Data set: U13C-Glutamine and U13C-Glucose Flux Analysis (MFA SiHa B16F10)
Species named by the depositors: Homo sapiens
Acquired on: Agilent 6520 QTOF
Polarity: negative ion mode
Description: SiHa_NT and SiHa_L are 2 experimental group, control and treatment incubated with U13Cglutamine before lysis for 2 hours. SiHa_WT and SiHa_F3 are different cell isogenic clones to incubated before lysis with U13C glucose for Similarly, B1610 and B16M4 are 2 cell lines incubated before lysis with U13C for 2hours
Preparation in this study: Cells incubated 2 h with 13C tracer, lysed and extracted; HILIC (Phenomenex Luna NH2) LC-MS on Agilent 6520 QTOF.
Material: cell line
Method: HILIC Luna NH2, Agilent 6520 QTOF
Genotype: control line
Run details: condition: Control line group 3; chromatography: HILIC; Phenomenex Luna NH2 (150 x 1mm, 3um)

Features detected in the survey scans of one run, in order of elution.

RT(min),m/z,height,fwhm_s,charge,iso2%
15.53,351.094,2.0e3,17,-,-
15.55,273.123,2.5e3,14,-,-
15.58,330.071,1.2e3,11,-,-
15.58,259.125,1.2e3,7,-,-
15.60,245.113,3.1e3,23,-,-
15.60,267.095,2.6e3,4,-,-
15.60,157.077,2.5e3,16,-,-
15.60,253.021,1.4e3,29,-,-
15.60,228.122,1.1e3,6,-,-
15.60,377.053,1.1e3,18,-,-
15.60,395.067,1.1e3,15,-,-
15.60,196.934,1.0e3,10,-,-
15.61,288.909,1.7e3,23,-,-
15.61,259.121,1.2e3,17,-,-
15.61,216.920,1.1e3,35,-,-
15.61,215.127,1.0e3,15,-,-
15.63,254.960,2.0e3,103,-,-
15.63,311.085,1.9e3,11,-,-
15.63,285.102,1.8e3,6,-,-
15.65,239.059,3.3e3,18,-,-
15.65,371.049,1.7e3,18,-,-
15.65,215.086,1.4e3,8,-,-
15.66,286.911,2.9e3,52,-,-
15.66,210.923,1.5e3,17,-,-
15.66,389.081,1.1e3,11,-,-
15.68,217.094,1.4e3,17,-,-
15.70,233.923,2.5e3,25,-,-
15.70,288.912,1.5e3,7,-,-
15.70,157.122,1.2e3,59,-,-
15.70,146.034,1.1e3,20,-,-
15.71,208.935,2.2e3,55,-,-
15.71,356.083,2.1e3,7,-,-
15.71,193.049,1.5e3,7,-,-
15.71,275.103,1.5e3,7,-,-
15.73,585.033,2.5e3,18,-,-
15.73,186.972,1.0e3,10,-,-
15.73,224.021,9.9e2,11,-,-
15.75,173.082,1.8e3,20,-,-
15.75,302.102,1.5e3,13,-,-
15.75,211.074,1.1e3,28,-,-
15.76,357.087,2.3e3,6,-,-
15.76,603.044,1.5e3,18,-,-
15.76,566.108,1.4e3,12,1,-
15.76,525.064,1.2e3,11,-,-
15.76,159.067,1.1e3,17,-,-
15.76,450.172,1.1e3,11,-,-
15.78,218.068,3.0e3,15,-,-
15.78,187.093,2.8e3,9,-,-
15.78,177.036,1.7e3,33,-,-
15.78,247.068,1.5e3,9,-,-
15.78,586.042,1.1e3,12,-,-
15.80,265.148,2.9e3,97,-,-
15.80,263.078,2.6e3,16,-,-
15.80,517.110,2.1e3,12,1,-
15.80,544.126,1.5e3,14,-,-
15.80,539.091,1.3e3,10,-,-
15.80,242.080,1.1e3,12,-,-
15.80,204.055,1.0e3,10,-,-
15.81,291.097,2.7e3,6,-,-
15.81,211.034,2.5e3,7,-,-
15.81,219.065,1.9e3,8,-,-
15.81,129.021,1.7e3,16,-,-
15.81,130.055,1.6e3,13,-,-
15.81,192.062,1.6e3,20,-,-
15.81,198.914,1.6e3,8,-,-
15.81,436.973,1.6e3,10,-,-
15.81,144.067,1.6e3,16,-,-
15.81,502.994,1.3e3,6,-,-
15.81,264.008,1.1e3,20,-,-
15.81,196.931,1.1e3,12,-,-
15.83,309.985,1.8e3,25,-,-
15.83,145.058,1.5e3,17,-,-
15.83,329.989,1.3e3,14,-,-
15.83,539.095,1.2e3,16,-,-
15.83,293.984,1.1e3,24,-,-
15.83,260.090,1.0e3,12,-,-
15.85,272.002,2.9e3,12,-,-
15.85,351.969,2.7e3,15,-,-
15.85,261.007,2.7e3,16,-,-
15.85,405.975,2.6e3,19,-,-
15.85,487.010,1.9e3,16,-,-
15.85,529.043,1.4e3,20,-,-
15.86,289.996,2.9e3,15,-,-
15.86,253.993,2.3e3,18,-,-
15.86,251.003,2.1e3,7,-,-
15.86,654.081,1.7e3,12,1,-
15.86,459.025,1.3e3,17,-,-
15.86,443.956,1.2e3,15,-,-
15.88,349.979,2.9e3,19,-,-
15.88,247.985,2.5e3,19,-,-
15.88,328.986,2.3e3,10,-,-
15.88,465.029,2.3e3,14,-,-
15.88,193.035,2.1e3,8,-,-
15.88,502.989,1.2e3,8,-,-
15.90,112.041,3.2e3,17,-,-
15.90,350.032,1.7e3,26,-,-
15.90,251.007,1.5e3,16,-,-
15.90,409.946,1.4e3,21,-,-
15.90,676.064,1.4e3,15,-,-
15.90,481.010,1.3e3,16,-,-
15.90,315.968,1.2e3,5,-,-
15.90,196.073,1.2e3,17,-,-
15.90,70.058,1.2e3,20,-,-
15.91,198.957,2.8e3,45,-,-
15.91,196.070,1.5e3,11,-,-
15.91,632.100,1.5e3,10,-,-
15.91,168.978,1.4e3,14,-,-
15.91,322.049,1.3e3,10,-,-
15.91,387.961,1.2e3,17,-,-
15.91,461.971,1.1e3,17,-,-
15.93,311.976,2.7e3,14,-,-
15.93,348.086,1.8e3,12,1,-
15.93,190.019,1.7e3,15,-,-
15.93,198.917,1.6e3,8,-,-
15.93,459.019,1.5e3,15,-,-
15.93,366.987,1.2e3,13,-,-
15.95,616.145,2.3e3,20,-,-
15.95,291.100,1.0e3,8,-,-
15.98,315.963,1.3e3,8,-,-
15.98,344.023,1.1e3,12,-,-
16.00,138.993,1.4e3,7,-,-
16.00,118.016,1.3e3,13,-,-
16.00,322.044,1.1e3,10,-,-
16.01,636.089,1.6e3,13,-,-
16.01,253.021,1.1e3,17,-,-
16.03,136.024,3.4e3,18,-,-
16.03,308.077,2.8e3,22,-,-
16.03,235.991,2.8e3,24,-,-
16.03,71.015,2.0e3,17,-,-
16.03,635.111,1.0e3,12,-,-
16.03,239.997,1.0e3,13,-,-
16.05,619.117,1.1e3,20,-,-
16.06,634.075,2.6e3,21,-,-
16.06,305.544,1.9e3,14,-,-
16.06,337.897,1.4e3,22,-,-
16.06,204.913,1.3e3,32,-,-
16.06,405.159,1.2e3,19,-,-
16.08,644.030,2.9e3,15,-,-
16.08,631.014,1.5e3,5,-,-
16.08,569.073,1.2e3,9,-,-
16.08,633.070,1.2e3,18,-,-
16.08,536.064,1.1e3,17,-,-
16.10,650.041,2.8e3,16,-,-
16.10,617.111,2.1e3,14,-,-
16.10,241.144,2.0e3,18,-,-
16.10,192.068,1.2e3,26,-,-
16.11,305.046,1.9e3,19,-,-
16.11,590.038,9.9e2,20,-,-
16.13,303.038,1.3e3,17,-,-
16.13,275.106,1.2e3,17,-,-
16.13,666.014,1.1e3,21,-,-
16.15,563.067,2.3e3,18,-,-
16.15,598.065,2.2e3,19,-,-
16.15,535.037,1.7e3,21,-,-
16.15,286.910,1.2e3,19,-,-
16.15,264.012,1.0e3,8,-,-
16.16,528.060,2.6e3,20,-,-
16.16,171.065,2.0e3,14,-,-
16.16,208.072,1.3e3,9,-,-
16.16,145.014,1.1e3,13,-,-
16.18,348.087,2.2e3,13,-,-
16.18,436.965,1.3e3,10,1,-
16.18,459.040,1.2e3,17,-,-
16.18,603.005,1.2e3,25,-,-
16.18,485.019,1.1e3,18,-,-
16.18,610.059,9.8e2,19,-,-
16.20,568.058,3.3e3,21,-,-
16.20,234.028,2.7e3,13,-,-
16.20,137.025,2.2e3,20,-,-
16.20,469.044,1.9e3,19,1,-
16.20,664.117,1.7e3,21,1,-
16.20,233.043,1.4e3,18,-,-
16.20,328.969,1.1e3,4,-,-
16.20,211.078,1.0e3,19,-,-
16.21,326.963,3.3e3,11,-,-
16.21,234.031,3.0e3,11,-,-
16.21,407.948,2.9e3,10,-,-
16.21,210.919,2.1e3,27,-,-
16.21,389.961,1.6e3,7,-,-
16.21,592.045,1.5e3,20,-,-
16.21,347.982,1.3e3,10,-,-
16.23,330.971,2.3e3,12,-,-
16.23,304.060,1.9e3,22,-,-
16.23,575.080,1.8e3,18,-,-
16.23,353.049,1.5e3,10,-,-
16.23,508.115,1.1e3,13,-,-
16.23,212.958,1.1e3,16,-,-
16.23,315.960,1.0e3,9,-,-
16.25,463.036,1.8e3,21,-,-
16.25,569.068,1.7e3,12,-,-
16.25,195.998,1.4e3,22,-,-
16.25,337.948,1.4e3,11,-,-
16.25,481.098,1.0e3,21,-,-
16.25,395.868,1.0e3,27,-,-
16.26,529.049,1.9e3,26,-,-
16.26,253.013,1.7e3,16,-,-
16.26,370.869,1.7e3,23,-,-
16.26,282.025,1.4e3,15,-,-
16.26,440.872,1.3e3,28,-,-
16.26,384.987,1.1e3,11,-,-
16.26,312.008,1.0e3,13,-,-
16.28,272.087,1.5e3,10,-,-
16.28,545.028,1.4e3,15,-,-
16.30,314.889,2.1e3,9,-,-
16.30,289.042,2.0e3,7,-,-
16.30,448.064,1.4e3,17,-,-
16.30,691.015,1.2e3,13,-,-
16.30,296.056,1.0e3,13,-,-
16.30,257.925,1.0e3,32,-,-
16.31,134.917,2.3e3,15,-,-
16.31,186.974,1.2e3,80,-,-
16.33,259.021,2.4e3,22,-,-
16.33,275.096,1.8e3,9,-,-
16.33,431.055,1.6e3,6,-,-
16.33,150.937,1.3e3,18,-,-
16.33,319.043,1.3e3,15,-,-
16.33,390.835,1.3e3,18,-,-
16.35,176.930,2.1e3,26,-,-
16.35,335.896,1.9e3,11,-,-
16.35,291.021,1.5e3,12,-,-
16.35,374.861,1.3e3,15,-,-
16.36,253.914,2.5e3,11,-,-
16.36,350.895,1.3e3,15,-,-
16.38,330.886,3.4e3,17,-,-
16.38,270.933,2.1e3,11,-,-
16.38,289.036,1.9e3,6,-,-
16.38,294.890,1.7e3,18,-,-
16.38,276.877,1.7e3,7,-,-
16.38,238.893,1.5e3,14,-,-
16.38,308.880,1.3e3,15,-,-
16.40,880.021,3.1e3,9,-,-
16.40,290.870,2.6e3,16,-,-
16.40,236.912,2.4e3,23,-,-
16.40,338.061,1.4e3,9,-,-
16.40,193.053,1.1e3,17,-,-
16.41,310.901,2.8e3,31,-,-
16.41,337.900,1.6e3,20,-,-
16.41,270.880,1.5e3,28,-,-
16.43,156.949,3.3e3,4,-,-
16.43,287.955,2.6e3,14,-,-
16.43,420.997,2.6e3,12,-,-
16.43,234.921,2.0e3,21,-,-
16.43,350.841,1.9e3,15,-,-
16.43,344.029,1.5e3,11,-,-
16.43,338.898,1.2e3,21,-,-
16.43,266.940,1.1e3,6,-,-
16.43,305.050,1.1e3,4,-,-
16.45,254.964,1.9e3,24,-,-
16.45,308.883,1.2e3,10,-,-
16.45,349.066,1.1e3,4,-,-
16.46,436.970,2.1e3,6,-,-
16.46,272.883,1.9e3,22,-,-
16.46,122.969,1.6e3,9,-,-
16.46,426.887,1.3e3,6,-,-
16.46,122.027,1.2e3,5,-,-
16.48,119.031,2.7e3,18,-,-
16.48,382.104,1.6e3,7,-,-
16.48,382.996,1.5e3,14,-,-
16.48,188.958,1.3e3,8,-,-
16.48,405.156,1.0e3,25,-,-
16.50,482.104,3.2e3,19,1,21
16.50,474.841,1.3e3,17,-,-
16.50,484.000,1.1e3,9,-,-
16.50,327.054,1.1e3,18,-,-
16.50,556.963,1.0e3,10,-,-
16.51,396.871,3.3e3,18,-,-
16.51,424.039,3.2e3,11,-,-
16.51,352.864,2.1e3,24,-,-
16.51,406.027,1.9e3,17,-,-
16.53,141.022,3.4e3,8,-,-
16.53,502.013,2.9e3,12,1,-
16.53,354.052,2.8e3,12,1,-
16.53,176.990,2.7e3,10,-,-
16.53,386.039,2.7e3,8,-,-
16.53,272.100,2.1e3,15,-,-
16.53,325.040,1.8e3,19,-,-
16.53,330.057,1.4e3,6,-,-
16.53,114.934,1.2e3,8,-,-
16.53,360.990,9.8e2,17,-,-
16.55,265.156,3.4e3,11,-,-
16.55,348.072,2.1e3,15,-,-
16.55,134.980,1.7e3,8,-,-
16.55,382.109,1.5e3,6,-,-
16.55,264.020,1.3e3,12,-,-
16.56,141.025,2.9e3,13,-,-
16.56,195.040,1.5e3,7,-,-
16.56,350.070,1.1e3,10,-,-
16.56,253.027,1.1e3,7,-,-
16.56,152.941,1.0e3,11,-,-
16.56,397.876,1.0e3,14,-,-
16.58,59.022,2.3e3,15,-,-
16.58,349.072,1.5e3,7,-,-
16.58,384.020,1.4e3,15,-,-
16.60,122.976,2.4e3,16,-,-
16.60,370.875,1.8e3,17,-,-
16.60,447.285,1.2e3,15,-,-
16.60,271.106,1.1e3,8,-,-
16.61,368.046,2.9e3,21,-,-
16.61,233.055,1.9e3,14,-,-
16.61,211.085,1.0e3,9,-,-
16.63,234.928,2.9e3,16,-,-
16.63,214.925,2.0e3,19,-,-
16.63,174.067,1.9e3,9,-,-
16.63,571.077,1.5e3,6,-,-
16.63,134.055,1.1e3,11,-,-
16.65,285.055,1.2e3,10,-,-
16.65,155.065,1.0e3,17,-,-
16.66,176.936,3.0e3,17,-,-
16.66,188.949,2.0e3,12,-,-
16.66,238.884,1.7e3,5,-,-
16.66,193.065,1.5e3,14,-,-
16.66,473.298,1.2e3,14,-,-
16.66,447.280,1.2e3,9,-,-
16.66,461.299,1.1e3,8,-,-
16.66,352.088,1.1e3,8,-,-
16.66,311.913,1.0e3,9,-,-
16.66,192.080,9.7e2,9,-,-
16.68,138.950,3.1e3,18,-,-
16.68,240.879,2.4e3,8,-,-
16.68,370.879,1.7e3,6,-,-
16.68,195.042,1.4e3,8,-,-
16.68,208.081,1.3e3,9,-,-
16.68,478.993,1.0e3,6,-,-
16.70,176.993,2.9e3,9,-,-
16.70,112.945,2.4e3,12,-,-
16.70,98.960,2.4e3,15,-,-
16.70,424.043,2.2e3,6,-,-
16.70,308.087,2.1e3,15,-,-
16.70,293.900,1.9e3,10,-,-
16.70,214.922,1.8e3,7,-,-
16.70,255.242,1.8e3,16,-,-
16.70,247.055,1.7e3,10,-,-
16.70,177.040,1.5e3,11,-,-
16.70,137.945,1.4e3,15,-,-
16.70,416.276,1.3e3,22,-,-
16.70,475.311,1.2e3,15,-,-
16.70,212.921,1.1e3,16,-,-
16.71,435.127,2.6e3,15,-,-
16.71,192.913,2.3e3,15,-,-
16.71,254.970,2.2e3,9,-,-
16.71,134.982,1.9e3,9,-,-
16.71,239.881,1.0e3,12,-,-
16.73,270.892,2.6e3,9,-,-
16.73,254.913,1.7e3,9,-,-
16.73,114.937,1.6e3,13,-,-
16.73,237.882,1.4e3,12,-,-
16.73,116.937,1.3e3,13,-,-
16.73,312.900,1.1e3,12,-,-
16.73,304.179,1.1e3,15,-,-
16.73,318.869,9.8e2,6,-,-
16.75,240.883,2.4e3,9,-,-
16.75,601.329,2.2e3,14,-,-
16.75,304.072,1.7e3,9,-,-
16.76,433.295,1.6e3,63,-,-
16.76,405.165,1.1e3,17,-,-
16.80,601.322,1.5e3,12,1,-
16.80,354.043,1.4e3,17,-,-
16.80,432.264,1.3e3,85,-,-
16.81,983.001,2.5e3,13,-,-
16.81,880.020,2.2e3,8,-,-
16.81,328.054,2.1e3,19,-,-
16.81,233.045,1.9e3,12,-,-
16.81,254.903,1.8e3,10,-,-
16.83,141.017,2.9e3,121,-,-
16.83,655.110,2.7e3,19,1,19
16.83,956.975,1.6e3,19,-,-
16.83,193.056,1.1e3,4,-,-
16.83,196.994,1.1e3,7,-,-
16.83,344.032,1.0e3,15,-,-
16.85,364.888,1.6e3,8,-,-
16.86,671.081,2.9e3,22,1,29
16.86,288.912,2.1e3,12,-,-
16.86,192.070,1.1e3,34,-,-
16.88,265.148,3.0e3,24,-,-
16.88,305.570,2.2e3,20,-,-
16.88,122.969,1.6e3,9,-,-
16.88,693.062,1.6e3,16,1,31
16.90,635.128,1.8e3,21,1,-
16.90,651.100,1.2e3,25,-,-
16.90,449.288,1.2e3,16,-,-
16.90,461.292,1.1e3,16,-,-
16.91,272.089,3.4e3,22,1,-
16.91,208.934,3.3e3,21,-,-
16.91,211.076,1.2e3,16,-,-
16.93,634.129,2.7e3,22,-,-
16.93,150.939,1.4e3,10,-,-
16.93,177.026,1.3e3,8,-,-
16.93,311.901,1.1e3,20,-,-
16.93,260.910,1.0e3,10,-,-
16.95,370.020,3.3e3,16,-,-
16.95,650.102,1.6e3,17,-,-
16.95,265.003,1.2e3,7,-,-
16.96,271.097,1.3e3,40,-,-
16.96,456.830,1.1e3,23,-,-
16.96,414.872,1.1e3,6,-,-
16.98,573.114,3.3e3,17,1,23
16.98,370.865,2.3e3,27,1,-
16.98,614.146,1.8e3,21,-,-
16.98,574.117,1.1e3,20,-,-
17.00,436.969,2.7e3,18,1,-
